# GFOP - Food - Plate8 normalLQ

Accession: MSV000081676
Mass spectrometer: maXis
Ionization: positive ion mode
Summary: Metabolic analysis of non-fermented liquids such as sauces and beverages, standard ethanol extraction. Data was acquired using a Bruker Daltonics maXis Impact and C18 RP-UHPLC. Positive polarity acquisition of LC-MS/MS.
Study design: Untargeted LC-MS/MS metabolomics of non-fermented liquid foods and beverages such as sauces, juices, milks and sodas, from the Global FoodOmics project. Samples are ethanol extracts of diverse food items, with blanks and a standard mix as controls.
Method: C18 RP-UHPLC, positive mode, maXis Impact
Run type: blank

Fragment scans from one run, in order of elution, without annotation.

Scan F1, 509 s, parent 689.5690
- 95.0884 | 7
- 109.1052 | 6
- 183.1720 | 6
- 439.3767 | 8
- 440.3830 | 7
- 461.3522 | 6
- 467.4108 | 14
- 468.4121 | 11
- 489.3901 | 8
- 689.5707 | 100

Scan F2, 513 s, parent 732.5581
- 184.0735 | 100
- 185.0797 | 7
- 304.2233 | 24
- 305.2293 | 5
- 732.5522 | 11

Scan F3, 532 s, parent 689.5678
- 183.1746 | 5
- 184.0732 | 5
- 439.3778 | 9
- 440.3797 | 4
- 461.3562 | 7
- 467.4113 | 15
- 468.4142 | 10
- 469.4139 | 3
- 489.3894 | 9
- 689.5685 | 100

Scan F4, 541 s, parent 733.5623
- 165.0903 | 3
- 184.0733 | 100
- 185.0775 | 5
- 304.2238 | 13
- 305.2279 | 3
- 307.2630 | 4
- 453.3168 | 5
- 591.5399 | 4
- 733.5591 | 23

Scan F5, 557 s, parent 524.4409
- 100.0739 | 4
- 148.0950 | 4
- 165.0916 | 100
- 166.0949 | 9
- 191.1391 | 75
- 192.1435 | 10
- 205.1266 | 4
- 522.5959 | 43

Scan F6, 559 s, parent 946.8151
- 165.0913 | 52
- 166.0945 | 5
- 307.2626 | 6
- 429.3739 | 3
- 515.4353 | 4
- 516.4417 | 100
- 517.4453 | 35
- 518.4494 | 5
- 944.8077 | 23
- 946.8143 | 4

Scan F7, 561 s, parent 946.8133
- 165.0916 | 50
- 166.0942 | 5
- 307.2626 | 6
- 429.3716 | 2
- 515.4332 | 5
- 516.4417 | 100
- 517.4449 | 33
- 518.4474 | 6
- 944.8069 | 23
- 946.8135 | 6

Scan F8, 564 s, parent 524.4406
- 165.0920 | 100
- 166.0947 | 11
- 191.1395 | 86
- 192.1409 | 9
- 522.5999 | 57

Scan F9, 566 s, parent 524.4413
- 137.0952 | 4
- 165.0913 | 100
- 166.0927 | 8
- 191.1399 | 93
- 205.1283 | 3
- 522.5983 | 57

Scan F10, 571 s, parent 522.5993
- 165.0914 | 100
- 166.0948 | 13
- 191.1006 | 5
- 191.1390 | 98
- 192.1442 | 10
- 205.1324 | 5
- 381.3338 | 4
- 522.5965 | 71

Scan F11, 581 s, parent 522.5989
- 148.1014 | 6
- 165.0917 | 100
- 166.0928 | 5
- 191.1385 | 96
- 192.1407 | 7
- 205.1218 | 7
- 381.3361 | 5
- 520.5812 | 5
- 522.5979 | 81

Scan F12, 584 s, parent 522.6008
- 88.0747 | 7
- 165.0908 | 100
- 166.0937 | 10
- 183.1736 | 8
- 191.0992 | 5
- 191.1402 | 88
- 192.1428 | 5
- 205.1230 | 5
- 381.3284 | 4
- 522.5976 | 92

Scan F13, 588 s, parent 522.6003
- 88.0798 | 7
- 165.0913 | 80
- 166.0944 | 7
- 177.0873 | 5
- 191.1093 | 7
- 191.1393 | 100
- 192.1419 | 15
- 381.3316 | 5
- 520.5791 | 4
- 522.5992 | 91

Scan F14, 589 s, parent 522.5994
- 88.0764 | 7
- 95.0879 | 4
- 165.0916 | 92
- 166.0959 | 12
- 191.1399 | 80
- 192.1437 | 6
- 270.3138 | 6
- 381.3339 | 5
- 520.5875 | 5
- 522.5989 | 100

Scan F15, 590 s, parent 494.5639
- 187.0363 | 21
- 270.3142 | 5
- 453.3315 | 16
- 494.5681 | 100

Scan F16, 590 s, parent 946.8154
- 165.0910 | 49
- 166.0945 | 6
- 307.2642 | 12
- 429.3745 | 2
- 515.4377 | 3
- 516.4422 | 100
- 517.4458 | 33
- 518.4493 | 7
- 944.8071 | 24
- 946.8119 | 6

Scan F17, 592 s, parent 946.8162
- 165.0912 | 50
- 166.0949 | 5
- 307.2643 | 12
- 308.2682 | 3
- 515.4351 | 2
- 516.4413 | 100
- 517.4452 | 35
- 518.4479 | 6
- 944.8082 | 24
- 946.8148 | 5

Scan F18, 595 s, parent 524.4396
- 88.0766 | 5
- 137.0985 | 6
- 165.0915 | 90
- 166.0930 | 7
- 191.1386 | 63
- 192.1421 | 12
- 381.3321 | 6
- 522.4937 | 6
- 522.5993 | 100

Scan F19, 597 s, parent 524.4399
- 88.0620 | 3
- 88.0780 | 5
- 165.0915 | 86
- 166.0932 | 8
- 191.0942 | 3
- 191.1393 | 81
- 192.1328 | 4
- 522.5964 | 100

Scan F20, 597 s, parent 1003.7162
- 133.0862 | 14
- 195.1221 | 5
- 245.2267 | 7
- 263.2379 | 12
- 307.2628 | 100
- 308.2672 | 22
- 309.2747 | 7
- 337.1053 | 5
- 1001.7175 | 10
- 1003.7187 | 5

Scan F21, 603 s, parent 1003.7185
- 133.0853 | 11
- 177.1102 | 5
- 195.1216 | 6
- 245.2258 | 7
- 263.2381 | 11
- 307.2632 | 100
- 308.2656 | 20
- 309.2762 | 6
- 1001.7219 | 13
- 1003.7267 | 7

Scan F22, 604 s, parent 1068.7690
- 89.0608 | 3
- 133.0864 | 13
- 177.1131 | 6
- 245.2261 | 5
- 263.2366 | 10
- 307.2627 | 100
- 308.2675 | 24
- 309.2712 | 5
- 1064.7343 | 5
- 1068.7637 | 20

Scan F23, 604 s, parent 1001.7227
- 133.0861 | 14
- 177.1126 | 8
- 195.1237 | 6
- 245.2276 | 6
- 263.2367 | 11
- 307.2631 | 100
- 308.2669 | 21
- 309.2770 | 5
- 337.1046 | 4
- 1001.7169 | 9

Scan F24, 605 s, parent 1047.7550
- 89.0610 | 6
- 133.0862 | 13
- 195.1255 | 6
- 245.2253 | 8
- 263.2360 | 13
- 307.2635 | 100
- 308.2676 | 23
- 1045.7402 | 11
- 1046.2480 | 11
- 1047.7533 | 9

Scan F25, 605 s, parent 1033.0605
- 89.0618 | 5
- 133.0866 | 16
- 177.1123 | 6
- 195.1231 | 4
- 245.2258 | 9
- 263.2379 | 14
- 283.1749 | 5
- 307.2633 | 100
- 308.2668 | 24
- 309.2756 | 7

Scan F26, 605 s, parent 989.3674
- 89.0608 | 6
- 133.0868 | 13
- 177.1119 | 7
- 195.1225 | 4
- 239.1468 | 4
- 245.2265 | 6
- 263.2367 | 12
- 307.2632 | 100
- 308.2663 | 20
- 309.2742 | 6

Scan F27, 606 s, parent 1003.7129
- 133.0854 | 13
- 177.1131 | 5
- 239.1490 | 5
- 245.2270 | 6
- 263.2362 | 13
- 307.2630 | 100
- 308.2663 | 21
- 309.2746 | 6
- 1000.7114 | 4
- 1001.7144 | 15

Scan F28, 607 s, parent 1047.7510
- 133.0864 | 14
- 177.1118 | 9
- 245.2276 | 8
- 263.2372 | 12
- 307.2633 | 100
- 308.2679 | 22
- 309.2743 | 6
- 1045.7480 | 10
- 1046.2450 | 10
- 1047.7583 | 10

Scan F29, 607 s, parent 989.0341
- 89.0604 | 3
- 133.0857 | 13
- 177.1125 | 7
- 195.1226 | 5
- 239.1538 | 3
- 245.2252 | 7
- 263.2377 | 9
- 307.2628 | 100
- 308.2671 | 17
- 309.2772 | 5

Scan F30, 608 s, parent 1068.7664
- 89.0615 | 5
- 133.0855 | 13
- 177.1126 | 6
- 245.2236 | 6
- 263.2369 | 10
- 307.2639 | 100
- 308.2668 | 22
- 309.2756 | 7
- 311.2941 | 4
- 1068.7620 | 20

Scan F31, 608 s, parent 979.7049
- 133.0862 | 11
- 177.1118 | 5
- 245.2261 | 7
- 263.2356 | 12
- 307.2632 | 100
- 308.2666 | 19
- 309.2770 | 5
- 976.0115 | 5
- 976.3486 | 10
- 979.7023 | 13

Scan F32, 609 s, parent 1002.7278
- 89.0608 | 4
- 133.0861 | 10
- 195.1211 | 4
- 245.2284 | 5
- 263.2381 | 11
- 307.2636 | 100
- 308.2670 | 23
- 309.2757 | 5
- 1000.6957 | 4
- 1002.7229 | 10

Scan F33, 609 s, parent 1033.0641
- 89.0615 | 5
- 133.0861 | 13
- 195.1217 | 4
- 239.1487 | 3
- 245.2260 | 6
- 263.2358 | 12
- 307.2633 | 100
- 308.2666 | 30
- 309.2755 | 7
- 467.4090 | 4

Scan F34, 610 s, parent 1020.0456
- 89.0614 | 5
- 133.0860 | 13
- 177.1134 | 7
- 195.1196 | 4
- 245.2265 | 8
- 263.2370 | 12
- 307.2632 | 100
- 308.2672 | 19
- 309.2746 | 6
- 1020.0381 | 7

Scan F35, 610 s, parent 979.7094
- 133.0868 | 12
- 177.1130 | 6
- 263.2361 | 11
- 307.2635 | 100
- 308.2680 | 23
- 309.2770 | 7
- 976.0146 | 6
- 976.3454 | 8
- 976.6783 | 5
- 979.7044 | 13

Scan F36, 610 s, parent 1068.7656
- 133.0865 | 15
- 177.1102 | 5
- 245.2276 | 5
- 263.2366 | 11
- 307.2633 | 100
- 308.2670 | 25
- 309.2744 | 5
- 877.5029 | 3
- 1064.7341 | 4
- 1068.7665 | 21

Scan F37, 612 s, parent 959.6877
- 133.0866 | 11
- 165.0910 | 5
- 245.2250 | 6
- 263.2360 | 9
- 307.2634 | 100
- 308.2677 | 27
- 309.2763 | 8
- 956.6820 | 5
- 957.1834 | 5
- 957.6922 | 13

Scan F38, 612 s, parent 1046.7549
- 89.0609 | 5
- 133.0862 | 12
- 177.1131 | 5
- 245.2256 | 7
- 263.2375 | 13
- 307.2635 | 100
- 308.2682 | 21
- 309.2733 | 7
- 1045.2347 | 4
- 1046.7526 | 12

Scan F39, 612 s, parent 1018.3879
- 89.0609 | 5
- 133.0863 | 15
- 177.1107 | 5
- 195.1236 | 4
- 245.2276 | 6
- 263.2374 | 10
- 283.1752 | 4
- 307.2631 | 100
- 308.2675 | 22
- 309.2783 | 6

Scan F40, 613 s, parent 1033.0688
- 89.0614 | 4
- 133.0868 | 14
- 177.1120 | 7
- 195.1240 | 5
- 245.2258 | 8
- 263.2383 | 11
- 307.2627 | 100
- 308.2676 | 25
- 309.2775 | 6
- 467.4103 | 4

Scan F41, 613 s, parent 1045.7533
- 89.0615 | 4
- 133.0861 | 11
- 177.1126 | 5
- 195.1221 | 4
- 245.2277 | 6
- 263.2359 | 10
- 307.2632 | 100
- 308.2669 | 20
- 309.2750 | 5
- 1045.7411 | 8

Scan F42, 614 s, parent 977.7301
- 133.0853 | 9
- 177.1129 | 6
- 195.1239 | 5
- 245.2263 | 6
- 263.2382 | 9
- 307.2639 | 100
- 308.2661 | 25
- 309.2734 | 6
- 975.6788 | 7
- 976.0045 | 9

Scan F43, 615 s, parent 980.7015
- 133.0857 | 15
- 177.1110 | 6
- 195.1236 | 4
- 239.1479 | 5
- 245.2263 | 8
- 263.2374 | 13
- 307.2636 | 100
- 308.2667 | 23
- 309.2740 | 5
- 980.7080 | 18

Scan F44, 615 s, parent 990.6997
- 89.0611 | 4
- 133.0855 | 13
- 177.1114 | 6
- 195.1236 | 6
- 245.2269 | 5
- 263.2359 | 12
- 307.2632 | 100
- 308.2664 | 24
- 309.2747 | 6
- 990.6876 | 9

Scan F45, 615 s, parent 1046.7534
- 133.0860 | 10
- 177.1135 | 5
- 239.1492 | 5
- 245.2262 | 6
- 263.2372 | 11
- 283.1755 | 4
- 307.2635 | 100
- 308.2664 | 20
- 309.2774 | 5
- 1046.7523 | 15

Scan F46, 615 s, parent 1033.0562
- 89.0593 | 4
- 133.0867 | 15
- 177.1127 | 8
- 239.1508 | 4
- 245.2275 | 7
- 263.2369 | 15
- 283.1723 | 4
- 307.2630 | 100
- 308.2668 | 21
- 309.2744 | 6

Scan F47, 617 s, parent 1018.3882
- 89.0621 | 5
- 133.0858 | 12
- 177.1128 | 5
- 195.1234 | 5
- 239.1481 | 5
- 245.2275 | 6
- 263.2365 | 11
- 307.2631 | 100
- 308.2666 | 23
- 309.2740 | 5

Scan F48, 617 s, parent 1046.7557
- 133.0867 | 12
- 177.1114 | 5
- 239.1489 | 4
- 245.2257 | 7
- 263.2361 | 13
- 283.1773 | 4
- 307.2636 | 100
- 308.2660 | 22
- 309.2747 | 6
- 1046.7505 | 14

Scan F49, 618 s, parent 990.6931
- 89.0599 | 4
- 133.0868 | 11
- 177.1129 | 5
- 195.1217 | 5
- 245.2252 | 4
- 263.2368 | 10
- 307.2630 | 100
- 308.2681 | 23
- 309.2770 | 5
- 990.6885 | 11

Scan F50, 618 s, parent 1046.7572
- 89.0619 | 4
- 133.0865 | 13
- 177.1124 | 5
- 239.1484 | 4
- 245.2265 | 7
- 263.2370 | 12
- 307.2634 | 100
- 308.2664 | 22
- 309.2756 | 6
- 1046.7493 | 14

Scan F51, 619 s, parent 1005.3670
- 133.0859 | 13
- 263.2369 | 11
- 307.2634 | 100
- 308.2671 | 19
- 1001.7211 | 12
- 1002.2195 | 15
- 1002.7213 | 14
- 1003.2288 | 10
- 1003.7325 | 6
- 1005.3610 | 12

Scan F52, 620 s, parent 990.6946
- 133.0864 | 12
- 177.1111 | 7
- 195.1227 | 4
- 239.1483 | 4
- 245.2265 | 5
- 263.2371 | 11
- 307.2635 | 100
- 308.2657 | 25
- 309.2738 | 5
- 990.6907 | 12

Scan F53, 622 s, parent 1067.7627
- 133.0867 | 12
- 245.2269 | 6
- 263.2365 | 13
- 307.2637 | 100
- 308.2672 | 22
- 309.2757 | 6
- 1064.0635 | 8
- 1064.4010 | 11
- 1064.7355 | 9
- 1067.7609 | 16

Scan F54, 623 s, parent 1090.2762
- 89.0613 | 5
- 133.0872 | 15
- 177.1124 | 6
- 245.2269 | 8
- 263.2376 | 13
- 283.1770 | 5
- 307.2637 | 100
- 308.2671 | 26
- 309.2764 | 6
- 1090.2770 | 21

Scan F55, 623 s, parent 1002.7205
- 89.0615 | 5
- 133.0859 | 12
- 195.1217 | 5
- 245.2278 | 4
- 263.2371 | 10
- 307.2635 | 100
- 308.2671 | 18
- 309.2770 | 6
- 1000.7144 | 4
- 1002.7214 | 10

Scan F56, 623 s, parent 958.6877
- 133.0866 | 12
- 165.0907 | 5
- 177.1116 | 4
- 195.1215 | 5
- 245.2283 | 4
- 263.2370 | 10
- 307.2636 | 100
- 308.2652 | 22
- 309.2770 | 7
- 958.7004 | 16

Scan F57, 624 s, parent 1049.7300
- 133.0867 | 15
- 245.2267 | 7
- 263.2380 | 13
- 307.2633 | 100
- 308.2661 | 23
- 1046.2480 | 15
- 1046.7480 | 21
- 1047.2488 | 17
- 1047.7511 | 13
- 1049.7263 | 13

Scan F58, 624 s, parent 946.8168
- 133.0871 | 3
- 165.0911 | 53
- 166.0945 | 6
- 307.2634 | 20
- 308.2668 | 5
- 516.4415 | 100
- 517.4452 | 37
- 518.4479 | 7
- 944.8080 | 24
- 946.8129 | 5

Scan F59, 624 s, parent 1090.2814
- 133.0851 | 14
- 177.1122 | 8
- 239.1490 | 6
- 245.2271 | 7
- 263.2378 | 12
- 307.2636 | 100
- 308.2668 | 19
- 309.2741 | 8
- 311.2928 | 6
- 1090.2742 | 21

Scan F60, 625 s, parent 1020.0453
- 89.0607 | 5
- 133.0871 | 12
- 239.1501 | 5
- 245.2261 | 5
- 263.2361 | 10
- 283.1746 | 4
- 307.2637 | 100
- 308.2667 | 22
- 309.2764 | 6
- 1020.0354 | 13

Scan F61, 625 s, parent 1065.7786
- 89.0611 | 4
- 133.0866 | 13
- 177.1129 | 5
- 245.2260 | 7
- 263.2369 | 12
- 307.2635 | 100
- 308.2666 | 19
- 309.2747 | 6
- 1063.7302 | 6
- 1064.0601 | 9

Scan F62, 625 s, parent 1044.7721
- 89.0609 | 5
- 133.0863 | 12
- 177.1128 | 6
- 195.1236 | 4
- 239.1499 | 5
- 245.2277 | 9
- 263.2370 | 15
- 307.2634 | 100
- 308.2667 | 20
- 309.2748 | 7

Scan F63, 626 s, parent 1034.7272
- 89.0613 | 4
- 133.0863 | 13
- 177.1115 | 5
- 195.1225 | 6
- 239.1500 | 4
- 245.2274 | 7
- 263.2376 | 13
- 289.2515 | 4
- 307.2630 | 100
- 308.2661 | 18

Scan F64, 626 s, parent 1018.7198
- 89.0613 | 5
- 133.0865 | 12
- 177.1127 | 6
- 195.1226 | 6
- 239.1491 | 4
- 245.2260 | 9
- 263.2369 | 11
- 307.2638 | 100
- 308.2660 | 24
- 309.2786 | 4

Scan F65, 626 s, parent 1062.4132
- 89.0599 | 3
- 133.0860 | 11
- 177.1133 | 7
- 239.1498 | 4
- 245.2272 | 8
- 263.2367 | 12
- 283.1762 | 4
- 307.2638 | 100
- 308.2670 | 20
- 309.2713 | 6

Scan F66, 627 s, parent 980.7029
- 133.0856 | 10
- 177.1123 | 5
- 195.1227 | 5
- 245.2273 | 7
- 263.2389 | 7
- 307.2633 | 100
- 308.2675 | 21
- 309.2772 | 6
- 919.6028 | 4
- 980.7083 | 16

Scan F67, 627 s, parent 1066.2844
- 133.0867 | 10
- 177.1117 | 6
- 245.2269 | 6
- 263.2379 | 13
- 307.2636 | 100
- 308.2657 | 23
- 309.2750 | 7
- 1064.0630 | 10
- 1064.3982 | 11
- 1064.7371 | 7

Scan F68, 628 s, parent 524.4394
- 88.0777 | 4
- 165.0912 | 68
- 166.0947 | 6
- 191.1395 | 63
- 192.1424 | 6
- 205.1213 | 4
- 270.3119 | 3
- 381.3258 | 5
- 522.4960 | 3
- 522.5981 | 100

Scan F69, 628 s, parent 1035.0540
- 89.0604 | 5
- 133.0866 | 13
- 177.1121 | 6
- 195.1230 | 5
- 245.2277 | 6
- 263.2361 | 10
- 307.2638 | 100
- 308.2675 | 22
- 309.2780 | 5
- 1035.0438 | 11

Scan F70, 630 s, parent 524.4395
- 165.0914 | 85
- 166.0961 | 7
- 177.0951 | 3
- 191.1390 | 62
- 192.1419 | 9
- 270.3152 | 4
- 381.3307 | 3
- 522.5167 | 4
- 522.5971 | 100

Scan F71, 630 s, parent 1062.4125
- 89.0614 | 4
- 133.0862 | 11
- 177.1122 | 7
- 195.1243 | 5
- 239.1494 | 4
- 245.2270 | 7
- 263.2365 | 13
- 307.2635 | 100
- 308.2669 | 22
- 309.2751 | 6

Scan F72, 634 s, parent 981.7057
- 133.0863 | 11
- 177.1112 | 4
- 195.1228 | 5
- 245.2272 | 6
- 263.2366 | 9
- 307.2633 | 100
- 308.2665 | 24
- 309.2750 | 7
- 979.7028 | 17
- 981.7109 | 9

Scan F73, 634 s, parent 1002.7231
- 133.0863 | 14
- 177.1124 | 6
- 239.1480 | 5
- 245.2266 | 7
- 263.2374 | 10
- 307.2631 | 100
- 308.2659 | 25
- 309.2742 | 6
- 1001.2095 | 5
- 1002.7218 | 10

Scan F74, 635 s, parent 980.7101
- 89.0605 | 4
- 133.0861 | 12
- 177.1127 | 5
- 239.1486 | 3
- 245.2264 | 6
- 263.2369 | 12
- 307.2627 | 100
- 308.2673 | 24
- 309.2747 | 5
- 980.7079 | 18

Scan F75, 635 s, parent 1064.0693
- 133.0864 | 13
- 177.1112 | 5
- 239.1483 | 4
- 245.2269 | 6
- 263.2390 | 13
- 283.1754 | 4
- 307.2634 | 100
- 308.2659 | 19
- 309.2771 | 4
- 1064.0609 | 8

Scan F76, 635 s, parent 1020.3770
- 89.0603 | 4
- 133.0862 | 11
- 177.1127 | 6
- 239.1503 | 4
- 245.2257 | 7
- 263.2362 | 11
- 307.2629 | 100
- 308.2669 | 24
- 309.2749 | 5
- 1020.3688 | 9

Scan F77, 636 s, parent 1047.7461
- 133.0862 | 14
- 177.1123 | 6
- 195.1230 | 5
- 245.2262 | 6
- 263.2365 | 13
- 307.2631 | 100
- 308.2661 | 22
- 1045.7446 | 13
- 1046.2440 | 17
- 1047.7551 | 10

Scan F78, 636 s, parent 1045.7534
- 89.0611 | 5
- 133.0856 | 11
- 177.1122 | 5
- 195.1227 | 5
- 245.2257 | 8
- 263.2366 | 15
- 283.1747 | 5
- 307.2635 | 100
- 308.2664 | 23
- 1045.7417 | 11

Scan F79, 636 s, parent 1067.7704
- 89.0607 | 6
- 133.0864 | 12
- 245.2269 | 7
- 263.2375 | 13
- 307.2629 | 100
- 308.2667 | 24
- 1064.0604 | 9
- 1064.3956 | 11
- 1064.7341 | 10
- 1067.7587 | 19

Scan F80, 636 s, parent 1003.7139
- 133.0863 | 13
- 177.1130 | 7
- 195.1231 | 6
- 245.2261 | 6
- 263.2366 | 12
- 307.2630 | 100
- 308.2674 | 23
- 309.2742 | 7
- 1001.2070 | 5
- 1001.7144 | 13

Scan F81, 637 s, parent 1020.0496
- 89.0620 | 4
- 133.0864 | 13
- 177.1120 | 6
- 239.1475 | 5
- 245.2246 | 6
- 263.2374 | 12
- 307.2632 | 100
- 308.2657 | 21
- 309.2746 | 6
- 1020.0366 | 10

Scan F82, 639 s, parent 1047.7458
- 133.0860 | 12
- 177.1124 | 6
- 239.1480 | 5
- 245.2271 | 9
- 263.2366 | 15
- 307.2632 | 100
- 308.2672 | 23
- 309.2757 | 6
- 1045.7472 | 16
- 1047.7556 | 10

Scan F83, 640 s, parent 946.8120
- 133.0865 | 3
- 165.0912 | 50
- 166.0948 | 6
- 307.2632 | 23
- 308.2673 | 6
- 516.4418 | 100
- 517.4453 | 37
- 518.4481 | 7
- 944.8075 | 25
- 946.8127 | 5

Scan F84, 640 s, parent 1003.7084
- 89.0613 | 4
- 133.0863 | 12
- 177.1124 | 5
- 195.1230 | 4
- 245.2266 | 6
- 263.2380 | 9
- 307.2639 | 100
- 308.2666 | 23
- 309.2781 | 5
- 1001.7193 | 10

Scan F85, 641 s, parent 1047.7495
- 133.0860 | 13
- 177.1124 | 6
- 245.2265 | 8
- 263.2375 | 14
- 307.2633 | 100
- 308.2665 | 22
- 309.2755 | 6
- 1045.7466 | 14
- 1046.2473 | 16
- 1047.7581 | 10

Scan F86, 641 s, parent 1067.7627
- 133.0869 | 12
- 245.2268 | 8
- 263.2365 | 11
- 307.2631 | 100
- 308.2671 | 22
- 309.2754 | 6
- 1064.0630 | 8
- 1064.3978 | 9
- 1064.7382 | 7
- 1067.7578 | 18

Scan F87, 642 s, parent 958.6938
- 89.0606 | 5
- 133.0866 | 11
- 165.0904 | 5
- 177.1135 | 5
- 245.2263 | 5
- 263.2377 | 9
- 307.2633 | 100
- 308.2665 | 25
- 309.2742 | 7
- 958.7009 | 13

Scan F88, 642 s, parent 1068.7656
- 89.0610 | 5
- 133.0858 | 10
- 177.1129 | 6
- 239.1494 | 4
- 245.2284 | 7
- 263.2365 | 13
- 307.2635 | 100
- 308.2678 | 25
- 309.2771 | 5
- 1068.7618 | 25

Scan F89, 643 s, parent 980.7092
- 89.0608 | 5
- 133.0865 | 11
- 177.1120 | 4
- 195.1230 | 5
- 245.2254 | 5
- 263.2370 | 9
- 307.2631 | 100
- 308.2670 | 21
- 309.2724 | 5
- 980.7084 | 19

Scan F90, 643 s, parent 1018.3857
- 89.0613 | 4
- 133.0866 | 13
- 177.1122 | 6
- 195.1236 | 4
- 239.1485 | 4
- 245.2254 | 7
- 263.2376 | 13
- 307.2638 | 100
- 308.2662 | 24
- 309.2755 | 6

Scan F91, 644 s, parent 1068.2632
- 133.0870 | 12
- 177.1128 | 6
- 245.2258 | 5
- 263.2369 | 12
- 307.2635 | 100
- 308.2676 | 19
- 309.2744 | 5
- 1064.3965 | 6
- 1064.7300 | 6
- 1068.2601 | 22

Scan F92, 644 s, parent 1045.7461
- 89.0605 | 4
- 133.0866 | 11
- 177.1131 | 5
- 195.1228 | 4
- 245.2266 | 8
- 263.2371 | 15
- 307.2638 | 100
- 308.2669 | 22
- 309.2777 | 6
- 1045.7472 | 12

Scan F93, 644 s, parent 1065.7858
- 133.0869 | 11
- 177.1122 | 6
- 245.2274 | 7
- 263.2360 | 12
- 307.2636 | 100
- 308.2674 | 21
- 309.2751 | 4
- 877.5057 | 4
- 1063.7294 | 4
- 1064.0619 | 11

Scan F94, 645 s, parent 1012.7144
- 133.0861 | 11
- 177.1138 | 7
- 195.1254 | 5
- 245.2266 | 6
- 263.2367 | 10
- 307.2638 | 100
- 308.2676 | 21
- 309.2747 | 6
- 1010.0217 | 4
- 1010.3527 | 4

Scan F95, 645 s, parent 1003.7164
- 133.0866 | 10
- 177.1132 | 6
- 245.2256 | 8
- 263.2373 | 12
- 307.2637 | 100
- 308.2676 | 25
- 309.2735 | 6
- 1001.2138 | 5
- 1001.7177 | 11
- 1003.7289 | 6

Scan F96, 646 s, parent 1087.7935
- 133.0866 | 15
- 177.1117 | 6
- 239.1521 | 4
- 245.2272 | 7
- 263.2363 | 14
- 283.1750 | 5
- 307.2636 | 100
- 308.2668 | 22
- 309.2777 | 5
- 921.5244 | 5

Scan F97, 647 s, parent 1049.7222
- 133.0865 | 11
- 263.2373 | 11
- 307.2631 | 100
- 308.2673 | 22
- 1045.7410 | 9
- 1046.2485 | 18
- 1046.7509 | 26
- 1047.2507 | 20
- 1047.7535 | 14
- 1049.7223 | 15

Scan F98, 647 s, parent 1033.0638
- 89.0605 | 5
- 133.0862 | 10
- 177.1132 | 6
- 239.1495 | 4
- 245.2263 | 8
- 263.2378 | 10
- 283.1761 | 4
- 307.2632 | 100
- 308.2660 | 22
- 309.2730 | 6

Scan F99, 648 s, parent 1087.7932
- 133.0865 | 13
- 177.1124 | 8
- 245.2255 | 7
- 263.2368 | 13
- 283.1742 | 4
- 307.2632 | 100
- 308.2664 | 21
- 309.2760 | 6
- 351.2893 | 4
- 921.5247 | 4

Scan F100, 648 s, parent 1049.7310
- 133.0862 | 15
- 263.2378 | 12
- 307.2635 | 100
- 308.2669 | 22
- 1045.7450 | 10
- 1046.2454 | 22
- 1046.7496 | 30
- 1047.2554 | 24
- 1047.7577 | 18
- 1049.7195 | 13
